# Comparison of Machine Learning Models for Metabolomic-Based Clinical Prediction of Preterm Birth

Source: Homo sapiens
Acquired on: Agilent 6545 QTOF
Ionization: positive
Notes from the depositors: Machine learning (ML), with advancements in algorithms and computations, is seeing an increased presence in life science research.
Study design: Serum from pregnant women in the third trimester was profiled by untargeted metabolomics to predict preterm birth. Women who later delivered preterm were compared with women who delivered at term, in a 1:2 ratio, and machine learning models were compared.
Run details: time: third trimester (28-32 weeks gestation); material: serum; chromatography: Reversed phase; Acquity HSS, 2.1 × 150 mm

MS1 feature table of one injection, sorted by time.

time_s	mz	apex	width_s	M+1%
722	603.312	5.9e2	2	-
723	575.410	5.2e2	7	-
723	507.364	9.7e2	5	-
723	537.338	8.2e2	5	-
723	461.322	7.8e2	5	-
723	371.181	7.2e2	4	-
723	535.395	5.1e2	2	-
723	285.135	5.0e2	4	-
723	555.361	4.8e2	4	-
723	507.293	5.7e2	4	-
724	485.111	1.7e3	3	41
724	508.187	6.8e2	4	-
725	531.377	6.2e2	4	-
727	118.122	9.4e2	55	-
727	487.357	6.1e2	6	-
728	105.953	9.7e2	71	-
729	443.332	5.3e2	7	-
729	123.092	1.3e3	168	-
730	103.955	2.1e3	91	-
730	124.087	1.3e3	12	-
731	564.387	5.4e2	3	-
732	329.246	2.7e3	3	24
732	412.319	6.1e2	225	-
733	453.154	5.4e2	5	-
734	586.430	5.1e2	4	-
734	373.210	3.1e3	4	18
734	563.354	1.3e3	3	33
734	509.380	1.2e3	4	41
734	441.199	9.3e2	4	-
734	531.362	6.2e2	4	-
734	475.337	5.1e2	3	-
735	515.368	5.7e2	6	-
735	311.150	2.0e3	6	17
735	90.976	4.7e2	5	-
735	140.068	9.4e2	6	-
735	461.322	5.8e2	5	-
736	379.137	8.7e2	5	-
736	481.348	4.6e2	2	-
738	521.583	4.6e2	8	-
738	467.275	6.1e2	4	-
739	490.352	2.2e3	4	34
740	520.580	9.4e2	11	-
740	85.941	5.8e2	16	-
740	832.574	4.5e2	2	-
740	809.500	8.2e2	4	45
741	508.580	1.1e3	8	-
741	140.068	1.2e3	3	-
741	487.337	6.7e2	5	-
742	349.210	1.9e3	3	20
742	417.198	7.8e2	3	-
742	451.301	5.4e2	2	-
742	557.379	5.2e2	4	-
742	535.395	1.1e3	5	-
742	365.160	7.8e2	5	-
742	429.153	9.8e2	6	-
744	558.471	5.3e2	4	-
744	576.330	7.1e2	4	-
745	143.959	2.5e3	6	-
745	381.203	9.1e2	4	-
745	139.987	9.0e2	12	-
745	126.967	8.3e2	6	-
746	98.961	2.9e3	12	-
746	186.981	1.8e3	12	-
746	99.969	1.4e3	6	-
746	637.303	1.1e3	3	35
746	145.954	1.0e3	5	-
747	100.956	1.1e3	12	-
747	114.956	5.1e2	6	-
747	654.330	6.8e2	4	-
748	548.392	1.5e3	3	30
748	525.317	2.6e3	3	29
749	507.364	1.1e3	3	28
749	343.220	8.8e2	4	-
749	491.368	8.4e2	5	-
749	451.301	7.7e2	4	-
749	341.159	7.7e2	7	-
749	555.361	4.5e2	4	-
749	485.320	2.1e3	4	25
749	513.353	2.1e3	3	32
749	140.068	1.7e3	6	-
749	226.951	1.5e3	7	-
749	461.322	1.2e3	3	32
749	281.247	1.0e3	4	-
749	568.564	8.1e2	10	-
749	539.368	6.8e2	5	-
749	517.384	6.5e2	5	-
749	507.302	6.3e2	4	-
749	529.346	5.6e2	5	-
749	561.411	2.3e3	5	-
749	559.395	2.0e3	4	33
749	353.265	1.1e3	3	-
749	303.153	9.4e2	4	-
749	475.337	8.0e2	3	-
749	473.140	5.6e2	5	-
749	303.229	5.3e2	3	-
750	405.153	1.5e3	7	27
750	90.976	1.3e3	5	-
750	515.368	1.2e3	4	26
750	325.210	1.2e3	3	-
750	533.378	8.6e2	5	37
750	425.135	8.5e2	3	-
750	633.468	8.0e2	4	37
750	541.384	7.8e2	5	-
750	579.360	7.3e2	4	-
750	581.377	5.2e2	5	-
750	511.335	1.5e3	5	27
750	707.375	1.1e3	4	42
750	393.197	8.4e2	4	-
750	775.362	5.1e2	4	-
750	487.338	2.5e3	7	28
750	583.392	7.3e2	5	-
750	562.414	6.8e2	5	-
750	563.425	6.4e2	4	-
751	553.344	9.4e2	3	44
751	635.483	8.9e2	4	46
751	437.192	1.2e3	8	-
751	640.343	7.8e2	3	-
751	407.149	5.3e2	8	-
751	532.455	8.4e2	3	-
752	486.413	5.1e2	8	-
753	381.203	1.8e3	5	24
753	512.429	4.8e2	10	-
753	510.413	6.5e2	4	-
754	500.429	4.9e2	3	-
754	477.354	1.1e3	3	30
755	142.991	4.9e2	9	-
756	376.318	8.8e2	5	-
756	101.964	5.0e2	24	-
756	548.611	8.9e2	13	51
756	139.987	8.7e2	22	-
756	186.980	2.1e3	11	-
756	145.954	1.0e3	11	-
756	126.967	6.4e2	11	-
757	85.941	5.8e2	16	-
757	558.471	4.6e2	3	-
757	98.961	2.6e3	12	-
758	115.964	6.5e2	10	-
758	286.906	4.6e2	7	-
758	143.959	2.6e3	23	-
758	243.883	1.1e3	9	-
758	114.956	6.1e2	14	-
759	284.909	9.5e2	8	-
759	245.879	5.1e2	10	-
759	536.611	9.7e2	12	-
759	140.995	8.8e2	23	-
761	387.181	4.9e2	3	-
762	366.191	6.0e2	3	-
763	487.338	8.9e2	3	-
764	502.351	8.3e2	3	-
764	584.487	6.6e2	6	-
764	561.411	2.0e3	6	-
765	409.327	5.8e2	3	-
765	574.408	7.8e2	3	49
766	491.309	6.1e2	3	-
766	558.397	5.2e2	3	-
767	388.210	4.7e2	23	-
771	502.387	1.4e3	3	30
773	469.387	2.3e3	4	27
774	521.418	1.3e3	6	34
776	584.487	2.6e3	4	30
776	582.205	6.8e2	2	-
776	613.367	7.8e2	7	-
776	614.458	6.8e2	3	-
777	541.384	1.9e3	7	33
777	605.375	1.8e3	3	31
777	535.333	1.4e3	14	-
777	243.941	1.2e3	3	-
777	543.399	1.1e3	8	36
777	557.378	8.5e2	7	-
777	519.400	6.4e2	2	-
777	539.427	5.4e2	6	-
777	581.376	7.4e2	4	-
777	559.394	3.0e3	3	30
777	511.335	1.6e3	7	30
778	519.306	6.6e2	3	-
778	140.068	1.7e3	8	-
778	371.161	8.2e2	7	-
778	515.306	6.4e2	7	-
778	565.382	5.8e2	7	-
779	401.135	2.3e3	5	26
779	675.377	8.7e2	3	43
779	422.180	4.7e2	7	-
779	515.369	2.8e3	7	31
779	491.308	5.8e2	8	-
779	469.122	4.8e2	4	-
779	158.963	2.9e3	8	-
779	301.210	1.7e3	5	-
779	537.351	1.2e3	7	-
779	451.136	4.7e2	7	-
780	437.192	1.3e3	16	-
780	279.229	5.4e2	6	-
780	659.375	7.2e2	7	41
780	369.197	4.6e2	6	-
781	449.140	1.1e3	8	25
781	469.325	6.0e2	8	-
781	631.452	4.5e2	7	-
781	493.325	2.1e3	7	30
781	539.367	1.5e3	7	26
781	517.384	1.2e3	5	36
781	294.938	6.0e2	21	-
